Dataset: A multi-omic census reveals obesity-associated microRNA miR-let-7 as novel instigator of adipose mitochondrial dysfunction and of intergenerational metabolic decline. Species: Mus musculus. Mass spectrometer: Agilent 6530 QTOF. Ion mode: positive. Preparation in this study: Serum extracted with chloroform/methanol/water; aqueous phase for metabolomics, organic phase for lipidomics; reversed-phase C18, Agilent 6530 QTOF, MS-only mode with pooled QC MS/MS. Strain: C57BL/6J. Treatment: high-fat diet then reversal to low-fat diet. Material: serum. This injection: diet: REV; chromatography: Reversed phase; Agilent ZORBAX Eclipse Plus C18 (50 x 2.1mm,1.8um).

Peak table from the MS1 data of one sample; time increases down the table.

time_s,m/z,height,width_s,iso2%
138,182.083,9.7e2,3,-
138,101.079,9.0e2,28,-
138,183.986,8.5e2,2,-
138,159.969,7.0e2,6,-
139,135.101,1.6e3,4,-
139,178.123,1.5e3,19,-
139,157.084,1.5e3,4,-
139,117.088,1.1e3,3,-
139,223.987,1.1e3,3,-
139,184.985,1.0e3,16,-
140,154.967,1.4e3,11,-
140,108.960,7.4e2,13,-
140,370.159,4.1e3,3,-
140,130.044,9.9e2,3,-
140,339.157,7.0e2,5,-
140,243.133,2.4e3,3,-
141,215.137,7.4e2,3,-
141,959.961,7.4e2,12,-
141,138.964,6.7e2,11,-
141,224.129,1.4e3,14,-
141,124.086,1.1e3,15,-
141,235.094,6.9e2,3,-
141,221.092,2.6e3,3,-
142,464.080,1.4e3,6,-
142,146.075,8.2e2,6,-
142,184.060,7.5e2,2,-
142,263.072,7.4e2,5,-
142,203.066,1.3e3,2,-
142,263.075,9.6e2,2,-
142,68.994,8.8e2,3,-
142,144.100,9.3e2,4,-
142,90.008,7.6e2,14,-
143,219.135,7.0e2,2,-
143,274.127,2.6e3,3,-
143,90.508,1.1e3,5,-
143,204.122,1.1e3,8,-
143,144.057,9.7e2,3,-
143,147.073,7.9e2,4,-
143,136.050,2.9e3,12,-
143,266.027,7.1e2,3,-
